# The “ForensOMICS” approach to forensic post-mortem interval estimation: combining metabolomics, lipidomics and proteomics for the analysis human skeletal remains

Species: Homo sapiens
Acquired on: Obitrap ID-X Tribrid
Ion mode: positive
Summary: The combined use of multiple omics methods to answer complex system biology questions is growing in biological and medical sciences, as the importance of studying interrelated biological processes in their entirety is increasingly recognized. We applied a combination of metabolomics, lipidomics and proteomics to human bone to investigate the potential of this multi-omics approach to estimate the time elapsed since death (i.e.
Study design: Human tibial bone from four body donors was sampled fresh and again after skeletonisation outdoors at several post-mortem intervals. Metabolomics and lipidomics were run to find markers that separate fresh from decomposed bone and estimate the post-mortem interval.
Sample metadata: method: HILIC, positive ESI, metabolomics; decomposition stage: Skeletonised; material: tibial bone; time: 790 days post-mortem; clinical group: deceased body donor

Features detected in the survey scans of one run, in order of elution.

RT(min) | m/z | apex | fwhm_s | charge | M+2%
5.39 | 323.132 | 7.1e4 | 8 | - | -
5.42 | 534.386 | 1.1e5 | 7 | - | -
5.44 | 173.460 | 2.3e5 | 3 | - | -
5.44 | 284.123 | 4.6e4 | 7 | - | -
5.44 | 578.746 | 4.6e4 | 2 | - | -
5.46 | 448.216 | 1.9e5 | 6 | - | -
5.46 | 426.234 | 1.8e5 | 6 | - | -
5.46 | 533.717 | 1.4e5 | 30 | 3 | -
5.46 | 338.143 | 1.2e5 | 6 | - | -
5.46 | 553.020 | 1.2e5 | 3 | - | -
5.46 | 104.407 | 7.6e4 | 2 | - | -
5.46 | 156.113 | 7.0e4 | 5 | - | -
5.46 | 429.245 | 6.4e4 | 8 | - | -
5.46 | 646.969 | 6.1e4 | 17 | - | -
5.46 | 484.380 | 5.4e4 | 5 | - | -
5.46 | 286.223 | 5.4e4 | 11 | - | -
5.46 | 885.547 | 5.2e4 | 8 | - | -
5.46 | 685.563 | 5.1e4 | 40 | - | -
5.46 | 451.227 | 5.0e4 | 5 | - | -
5.46 | 324.166 | 4.8e4 | 6 | - | -
5.46 | 553.485 | 4.7e4 | 18 | - | -
5.46 | 387.235 | 4.7e4 | 4 | - | -
5.46 | 583.743 | 4.6e4 | 28 | - | -
5.49 | 104.113 | 5.7e4 | 6 | - | -
5.50 | 342.177 | 1.7e5 | 6 | - | -
5.50 | 299.134 | 7.1e4 | 9 | - | -
5.51 | 325.150 | 9.9e4 | 6 | - | -
5.51 | 367.197 | 9.6e4 | 9 | - | -
5.51 | 308.121 | 7.7e4 | 6 | - | -
5.52 | 146.081 | 2.8e5 | 6 | - | -
5.55 | 171.123 | 8.2e4 | 5 | - | -
5.55 | 782.333 | 5.1e4 | 6 | - | -
5.56 | 126.054 | 3.4e5 | 4 | - | -
5.56 | 464.633 | 5.0e4 | 6 | - | -
5.57 | 217.081 | 1.0e5 | 7 | - | -
5.58 | 173.460 | 1.8e5 | 4 | - | -
5.58 | 309.116 | 9.9e4 | 5 | - | -
5.58 | 239.063 | 6.9e4 | 6 | - | -
5.58 | 270.107 | 6.5e4 | 5 | - | -
5.58 | 442.229 | 6.4e4 | 13 | - | -
